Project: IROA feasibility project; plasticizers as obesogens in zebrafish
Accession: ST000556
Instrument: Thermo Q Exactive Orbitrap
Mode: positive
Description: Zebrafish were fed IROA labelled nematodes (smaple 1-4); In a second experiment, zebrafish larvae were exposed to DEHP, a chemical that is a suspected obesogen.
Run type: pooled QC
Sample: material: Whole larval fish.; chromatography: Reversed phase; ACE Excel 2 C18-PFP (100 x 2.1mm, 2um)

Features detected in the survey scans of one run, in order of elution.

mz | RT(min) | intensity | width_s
123.117 | 12.19 | 1.5e5 | 3
209.154 | 12.20 | 2.7e5 | 4
317.231 | 12.24 | 6.5e5 | 2
339.214 | 12.24 | 2.0e5 | 2
296.255 | 12.24 | 1.3e6 | 3
299.222 | 12.24 | 3.5e5 | 2
79.018 | 12.24 | 2.2e5 | 2
230.247 | 12.30 | 1.3e6 | 3
81.521 | 12.30 | 1.1e6 | 2
357.277 | 12.30 | 2.5e5 | 2
540.411 | 12.31 | 1.8e5 | 5
81.521 | 12.32 | 1.1e6 | 5
171.138 | 12.35 | 2.1e5 | 6
129.127 | 12.37 | 4.3e5 | 3
327.006 | 12.37 | 3.3e5 | 3
413.252 | 12.38 | 5.5e5 | 2
448.290 | 12.38 | 1.1e6 | 2
453.247 | 12.38 | 9.2e5 | 2
235.108 | 12.38 | 3.9e5 | 2
255.623 | 12.38 | 1.7e5 | 2
257.174 | 12.38 | 1.5e5 | 2
186.221 | 12.39 | 1.6e5 | 3
357.277 | 12.41 | 3.7e5 | 3
177.054 | 12.42 | 6.5e5 | 3
223.097 | 12.42 | 5.3e5 | 3
245.077 | 12.42 | 3.0e5 | 3
149.023 | 12.42 | 1.9e5 | 3
79.018 | 12.42 | 1.8e5 | 3
354.285 | 12.43 | 9.4e5 | 3
104.107 | 12.43 | 1.9e5 | 3
468.306 | 12.43 | 1.8e5 | 3
163.133 | 12.43 | 1.4e5 | 3
81.521 | 12.44 | 1.0e6 | 3
380.254 | 12.44 | 2.3e5 | 2
191.143 | 12.46 | 3.9e5 | 3
81.521 | 12.46 | 1.0e6 | 6
213.148 | 12.46 | 1.4e5 | 3
79.018 | 12.48 | 1.9e5 | 5
215.163 | 12.49 | 2.0e5 | 3
376.201 | 12.50 | 1.8e5 | 4
245.174 | 12.52 | 3.7e5 | 2
421.317 | 12.54 | 7.1e5 | 3
407.302 | 12.54 | 4.6e5 | 3
228.120 | 12.54 | 1.9e5 | 2
79.018 | 12.54 | 1.9e5 | 4
414.215 | 12.54 | 1.7e5 | 2
111.117 | 12.58 | 4.0e5 | 3
200.201 | 12.58 | 2.0e5 | 5
199.169 | 12.58 | 5.7e5 | 3
193.122 | 12.58 | 1.5e5 | 3
81.521 | 12.59 | 8.6e5 | 2
79.018 | 12.59 | 1.6e5 | 2
209.154 | 12.60 | 4.9e5 | 3
308.125 | 12.62 | 9.7e5 | 4
179.106 | 12.62 | 8.6e5 | 3
81.521 | 12.62 | 8.4e5 | 2
341.146 | 12.64 | 3.6e5 | 3
219.113 | 12.65 | 4.4e5 | 3
263.102 | 12.65 | 3.2e5 | 3
272.257 | 12.66 | 2.6e5 | 3
140.068 | 12.68 | 1.2e6 | 4
295.190 | 12.68 | 2.6e5 | 2
494.325 | 12.68 | 2.0e5 | 3
518.323 | 12.69 | 3.6e5 | 3
331.211 | 12.69 | 3.1e5 | 2
348.238 | 12.69 | 1.6e5 | 2
353.193 | 12.69 | 3.0e5 | 2
302.135 | 12.69 | 1.8e5 | 3
79.018 | 12.70 | 2.2e5 | 5
120.081 | 12.70 | 2.0e5 | 2
542.322 | 12.71 | 6.5e5 | 2
195.137 | 12.71 | 2.7e5 | 3
313.236 | 12.71 | 1.9e5 | 3
88.023 | 12.71 | 1.7e5 | 6
262.630 | 12.71 | 5.2e5 | 2
275.184 | 12.71 | 2.8e5 | 2
331.248 | 12.71 | 2.5e5 | 2
476.321 | 12.71 | 2.0e5 | 2
242.117 | 12.71 | 1.3e6 | 2
84.064 | 12.71 | 3.6e5 | 3
933.521 | 12.71 | 3.5e5 | 2
490.336 | 12.71 | 2.6e5 | 2
171.101 | 12.71 | 2.0e5 | 2
483.231 | 12.72 | 3.2e5 | 2
489.240 | 12.72 | 2.3e5 | 3
81.521 | 12.75 | 7.4e5 | 4
208.099 | 12.77 | 3.3e5 | 2
437.193 | 12.78 | 2.0e5 | 3
281.247 | 12.80 | 1.5e5 | 3
299.256 | 12.80 | 1.4e5 | 3
297.081 | 12.80 | 2.4e5 | 3
223.063 | 12.80 | 2.1e5 | 3
81.521 | 12.80 | 7.3e5 | 6
337.074 | 12.80 | 5.5e5 | 3
79.018 | 12.80 | 1.5e5 | 3
516.303 | 12.83 | 1.4e5 | 3
266.638 | 12.84 | 1.6e5 | 3
79.018 | 12.85 | 1.4e5 | 7
227.199 | 12.87 | 2.1e5 | 3
249.182 | 12.87 | 1.7e5 | 2
478.292 | 12.90 | 4.9e5 | 3
81.521 | 12.90 | 6.3e5 | 2
251.164 | 12.91 | 2.5e5 | 2
81.521 | 12.92 | 6.2e5 | 1
161.132 | 12.92 | 4.7e5 | 2
502.290 | 12.92 | 6.4e5 | 2
526.293 | 12.94 | 2.3e5 | 2
299.257 | 12.97 | 1.0e6 | 3
339.250 | 12.97 | 3.2e5 | 3
258.279 | 12.97 | 1.5e5 | 3
79.018 | 12.97 | 1.4e5 | 2
281.247 | 12.97 | 4.6e5 | 3
317.268 | 12.97 | 2.3e5 | 3
255.193 | 12.98 | 3.9e5 | 3
233.210 | 12.98 | 3.0e5 | 2
81.521 | 13.01 | 5.5e5 | 2
279.646 | 13.02 | 2.5e5 | 3
440.358 | 13.02 | 1.5e5 | 6
250.118 | 13.02 | 5.0e5 | 3
227.199 | 13.02 | 1.8e5 | 3
542.322 | 13.03 | 3.3e5 | 3
544.340 | 13.03 | 1.1e6 | 3
568.337 | 13.03 | 1.7e5 | 3
566.321 | 13.03 | 1.5e5 | 3
81.521 | 13.04 | 5.4e5 | 2
259.189 | 13.05 | 3.4e5 | 3
500.273 | 13.05 | 1.7e5 | 3
526.293 | 13.05 | 6.4e5 | 2
459.296 | 13.05 | 6.1e5 | 3
481.276 | 13.05 | 2.4e5 | 2
476.323 | 13.05 | 2.2e5 | 3
258.624 | 13.05 | 1.6e5 | 2
502.290 | 13.06 | 1.4e6 | 2
140.068 | 13.06 | 1.1e6 | 19
319.071 | 13.07 | 8.3e5 | 2
81.521 | 13.07 | 5.1e5 | 1
156.042 | 13.07 | 1.8e5 | 25
396.332 | 13.08 | 2.1e5 | 6
482.325 | 13.10 | 7.7e5 | 3
81.521 | 13.11 | 5.2e5 | 1
209.154 | 13.11 | 5.0e5 | 3
179.106 | 13.11 | 3.1e5 | 3
494.325 | 13.11 | 1.4e5 | 3
352.304 | 13.13 | 2.5e5 | 6
335.278 | 13.13 | 1.3e5 | 6
295.190 | 13.14 | 2.6e5 | 4
239.127 | 13.14 | 9.5e5 | 3
196.151 | 13.14 | 3.3e5 | 3
590.319 | 13.14 | 1.5e5 | 2
344.278 | 13.14 | 1.4e5 | 3
566.319 | 13.15 | 5.4e5 | 3
568.336 | 13.15 | 1.1e6 | 3
291.646 | 13.15 | 3.6e5 | 3
197.153 | 13.16 | 1.6e5 | 3
308.279 | 13.16 | 2.3e5 | 6
79.018 | 13.17 | 1.5e5 | 2
279.646 | 13.17 | 1.2e6 | 3
291.252 | 13.17 | 1.9e5 | 6
257.174 | 13.20 | 6.0e5 | 2
81.521 | 13.22 | 4.4e5 | 2
431.314 | 13.22 | 1.3e5 | 3
156.042 | 13.24 | 1.9e5 | 13
269.209 | 13.25 | 1.5e5 | 9
81.521 | 13.29 | 4.2e5 | 4
508.340 | 13.31 | 1.6e5 | 4
352.304 | 13.32 | 1.5e5 | 4
383.166 | 13.36 | 1.7e5 | 3
308.279 | 13.37 | 1.5e5 | 4
570.353 | 13.38 | 2.9e5 | 3
546.354 | 13.38 | 2.1e5 | 3
495.291 | 13.38 | 1.5e5 | 3
473.310 | 13.39 | 4.8e5 | 3
267.172 | 13.39 | 1.9e5 | 3
490.336 | 13.39 | 1.7e5 | 3
504.309 | 13.39 | 1.3e5 | 3
81.521 | 13.39 | 4.1e5 | 3
167.070 | 13.40 | 1.0e6 | 2
140.068 | 13.41 | 9.0e5 | 23
288.159 | 13.43 | 1.9e5 | 3
518.322 | 13.44 | 1.2e6 | 3
267.647 | 13.44 | 1.4e5 | 3
454.292 | 13.46 | 1.0e6 | 3
81.521 | 13.48 | 3.3e5 | 4
480.307 | 13.48 | 1.6e5 | 3
269.209 | 13.49 | 1.4e5 | 5
568.336 | 13.52 | 1.6e5 | 3
352.304 | 13.52 | 5.1e5 | 2
335.279 | 13.52 | 2.6e5 | 3
357.261 | 13.52 | 2.2e5 | 2
81.521 | 13.53 | 3.2e5 | 5
279.159 | 13.54 | 7.5e5 | 3
149.023 | 13.54 | 7.1e5 | 3
167.034 | 13.54 | 4.8e5 | 3
225.148 | 13.57 | 3.4e5 | 2
337.103 | 13.57 | 1.7e5 | 2
308.279 | 13.58 | 6.0e5 | 2
291.252 | 13.58 | 5.0e5 | 2
313.233 | 13.58 | 3.9e5 | 3
149.059 | 13.58 | 1.3e5 | 2
84.064 | 13.60 | 5.1e5 | 6
531.351 | 13.60 | 3.8e5 | 2
548.379 | 13.60 | 2.6e5 | 2
297.166 | 13.60 | 2.4e5 | 3
228.269 | 13.60 | 2.0e5 | 7
199.169 | 13.60 | 1.4e5 | 4
276.652 | 13.61 | 3.8e5 | 4
288.160 | 13.61 | 3.3e5 | 5
515.313 | 13.61 | 1.9e5 | 4
421.230 | 13.62 | 3.6e5 | 3
267.646 | 13.63 | 3.3e5 | 5
522.353 | 13.65 | 1.2e6 | 3
480.307 | 13.65 | 1.1e6 | 3
247.226 | 13.66 | 3.2e5 | 2
269.209 | 13.67 | 2.1e5 | 2
81.521 | 13.68 | 2.5e5 | 3
81.521 | 13.71 | 2.8e5 | 4
98.512 | 13.71 | 1.8e5 | 46
438.297 | 13.71 | 1.8e5 | 2
140.068 | 13.71 | 8.5e5 | 7
258.279 | 13.72 | 2.4e5 | 3
239.164 | 13.75 | 2.5e5 | 2
74.060 | 13.75 | 1.8e5 | 68
347.125 | 13.79 | 1.4e5 | 3
279.101 | 13.79 | 6.0e5 | 2
251.069 | 13.79 | 1.8e5 | 2
280.654 | 13.80 | 2.9e5 | 4
81.521 | 13.83 | 2.3e5 | 3
204.138 | 13.84 | 5.6e5 | 3
214.253 | 13.87 | 4.8e5 | 4
482.360 | 13.88 | 4.6e5 | 5
81.521 | 13.90 | 2.0e5 | 1
411.094 | 13.90 | 9.7e5 | 3
371.101 | 13.90 | 7.5e5 | 3
389.110 | 13.90 | 5.0e5 | 3
297.081 | 13.90 | 2.0e5 | 3
167.055 | 13.90 | 1.3e5 | 3
223.063 | 13.91 | 1.6e5 | 3
209.154 | 13.92 | 5.1e5 | 3
480.342 | 13.95 | 3.0e5 | 4
451.230 | 13.96 | 1.6e5 | 3
300.290 | 13.97 | 2.4e5 | 3
325.144 | 14.01 | 1.5e5 | 2
81.521 | 14.03 | 1.7e5 | 3
510.354 | 14.05 | 3.3e5 | 5
508.375 | 14.06 | 3.1e5 | 5
548.368 | 14.07 | 2.4e5 | 4
209.154 | 14.07 | 1.8e5 | 3
153.091 | 14.07 | 1.4e5 | 3
81.521 | 14.09 | 1.5e5 | 6
673.412 | 14.11 | 1.5e5 | 3
690.444 | 14.12 | 1.6e5 | 3
249.184 | 14.14 | 4.5e5 | 3
366.320 | 14.14 | 2.3e5 | 3
283.224 | 14.14 | 1.6e5 | 3
510.356 | 14.16 | 8.1e5 | 4
363.220 | 14.16 | 2.2e5 | 3
255.232 | 14.19 | 2.0e5 | 3
81.521 | 14.19 | 1.6e5 | 1
277.178 | 14.20 | 1.1e6 | 3
299.161 | 14.20 | 1.1e6 | 3
203.107 | 14.20 | 5.8e5 | 3
308.220 | 14.20 | 3.9e5 | 3
322.237 | 14.20 | 3.8e5 | 3
161.096 | 14.20 | 2.7e5 | 3
315.135 | 14.20 | 2.4e5 | 3
305.267 | 14.21 | 1.9e5 | 3
81.521 | 14.21 | 1.4e5 | 2
322.294 | 14.22 | 2.5e5 | 3
327.250 | 14.22 | 1.8e5 | 3
482.325 | 14.30 | 1.5e5 | 3
219.175 | 14.30 | 7.7e5 | 3
283.224 | 14.31 | 2.7e5 | 3
261.242 | 14.31 | 2.5e5 | 3
269.247 | 14.34 | 2.7e5 | 3
283.262 | 14.46 | 3.2e5 | 3
482.325 | 14.50 | 1.3e6 | 3
370.295 | 14.51 | 1.4e5 | 4
203.107 | 14.53 | 2.1e5 | 2
277.179 | 14.53 | 6.9e5 | 3
262.143 | 14.53 | 3.0e5 | 2
365.135 | 14.55 | 3.7e5 | 7
546.352 | 14.55 | 2.1e5 | 5
283.262 | 14.58 | 2.4e5 | 3
718.475 | 14.59 | 4.1e5 | 2
701.449 | 14.59 | 3.5e5 | 2
723.429 | 14.59 | 2.6e5 | 2
343.154 | 14.60 | 2.8e5 | 7
163.075 | 14.60 | 6.6e5 | 6
360.180 | 14.60 | 1.6e5 | 6
474.303 | 14.61 | 4.9e5 | 3
457.277 | 14.61 | 2.0e5 | 3
479.260 | 14.61 | 3.8e5 | 3
526.431 | 14.63 | 1.6e5 | 6
482.405 | 14.70 | 3.0e5 | 6
313.144 | 14.72 | 4.8e5 | 3
301.237 | 14.72 | 1.7e5 | 3
301.141 | 14.72 | 5.1e5 | 5
205.086 | 14.72 | 1.0e6 | 2
275.258 | 14.74 | 1.6e5 | 3
380.335 | 14.75 | 2.0e5 | 3
466.327 | 14.77 | 1.4e5 | 3
438.379 | 14.78 | 4.1e5 | 7
90.526 | 14.78 | 1.7e5 | 33
443.335 | 14.79 | 1.5e5 | 6
228.233 | 14.81 | 1.8e5 | 3
149.045 | 14.82 | 1.8e5 | 3
445.120 | 14.82 | 8.2e5 | 3
463.129 | 14.82 | 7.0e5 | 3
485.110 | 14.82 | 4.5e5 | 2
480.157 | 14.82 | 4.1e5 | 2
223.063 | 14.82 | 3.4e5 | 3
371.100 | 14.82 | 3.0e5 | 3
190.071 | 14.82 | 2.8e5 | 3
167.055 | 14.82 | 2.7e5 | 3
297.082 | 14.82 | 2.3e5 | 3
488.323 | 14.83 | 1.8e5 | 3
336.310 | 14.84 | 2.6e5 | 3
319.284 | 14.84 | 1.5e5 | 3
394.353 | 14.87 | 5.4e5 | 6
399.308 | 14.87 | 1.9e5 | 6
377.324 | 14.88 | 1.9e5 | 6
275.258 | 14.94 | 2.3e5 | 3
297.239 | 14.94 | 1.8e5 | 3
350.325 | 14.96 | 4.7e5 | 7
333.299 | 14.96 | 2.3e5 | 7
355.280 | 14.96 | 2.2e5 | 6
299.257 | 14.97 | 1.6e5 | 3
111.117 | 15.04 | 1.6e5 | 3
199.169 | 15.05 | 2.7e5 | 3
502.338 | 15.12 | 1.7e5 | 4
349.201 | 15.12 | 1.8e5 | 3
371.182 | 15.12 | 1.5e5 | 3
300.290 | 15.18 | 2.1e5 | 3
125.096 | 15.20 | 2.8e5 | 3
443.238 | 15.21 | 1.3e5 | 3
279.158 | 15.21 | 1.3e5 | 6
407.278 | 15.26 | 3.4e5 | 3
429.261 | 15.26 | 2.0e5 | 3
149.023 | 15.26 | 1.7e5 | 6
355.283 | 15.29 | 2.1e5 | 3
283.262 | 15.32 | 2.4e5 | 3
303.231 | 15.33 | 1.8e5 | 2
415.304 | 15.43 | 3.6e5 | 3
119.086 | 15.43 | 2.5e5 | 2
437.285 | 15.43 | 1.8e5 | 3
432.331 | 15.43 | 1.8e5 | 3
221.153 | 15.44 | 2.1e5 | 3
279.231 | 15.47 | 9.4e5 | 3
330.335 | 15.47 | 6.7e5 | 6
149.023 | 15.49 | 1.5e5 | 4
424.343 | 15.57 | 2.5e5 | 5
554.174 | 15.67 | 9.7e5 | 3
371.100 | 15.67 | 8.4e5 | 3
559.132 | 15.67 | 2.6e5 | 3
223.063 | 15.67 | 1.7e5 | 3
519.139 | 15.67 | 1.4e5 | 3
331.190 | 15.68 | 1.4e5 | 3
85.076 | 15.72 | 1.4e5 | 1
242.263 | 15.73 | 3.3e5 | 1
329.247 | 15.74 | 5.4e5 | 2
74.060 | 15.75 | 1.8e5 | 67
256.299 | 15.76 | 1.6e5 | 7
71.085 | 15.76 | 1.6e5 | 2
760.582 | 15.78 | 1.8e5 | 168
452.241 | 15.78 | 2.2e5 | 110
71.085 | 15.78 | 1.6e5 | 4
422.290 | 15.81 | 1.5e5 | 3
127.112 | 15.82 | 2.9e5 | 3
437.231 | 15.82 | 1.5e5 | 108
405.262 | 15.82 | 1.4e5 | 2
242.263 | 15.84 | 4.4e5 | 1
535.322 | 15.84 | 1.5e5 | 3
530.370 | 15.85 | 3.2e5 | 3
85.076 | 15.85 | 1.7e5 | 1
74.060 | 15.86 | 1.7e5 | 2
85.076 | 15.90 | 1.6e5 | 1
255.231 | 15.93 | 3.4e5 | 3
305.247 | 15.98 | 9.1e5 | 3
332.278 | 16.03 | 2.3e5 | 3
177.127 | 16.03 | 1.6e5 | 3
337.235 | 16.04 | 2.9e5 | 4
85.076 | 16.04 | 1.7e5 | 1
315.251 | 16.04 | 8.4e5 | 4
331.282 | 16.07 | 6.6e5 | 4
313.272 | 16.07 | 2.2e5 | 4
256.263 | 16.08 | 3.8e5 | 3
255.231 | 16.09 | 1.4e5 | 4
436.231 | 16.12 | 7.7e5 | 116
127.111 | 16.14 | 2.9e5 | 3
282.279 | 16.17 | 1.1e6 | 3
357.299 | 16.20 | 3.5e5 | 3
85.076 | 16.20 | 1.4e5 | 1
140.068 | 16.22 | 8.8e5 | 5
808.579 | 16.23 | 2.3e5 | 3
90.976 | 16.23 | 1.9e5 | 32
263.237 | 16.23 | 9.6e5 | 3
85.076 | 16.24 | 1.4e5 | 1
223.169 | 16.29 | 3.1e5 | 3
467.317 | 16.34 | 2.7e5 | 23
269.225 | 16.37 | 1.3e6 | 3
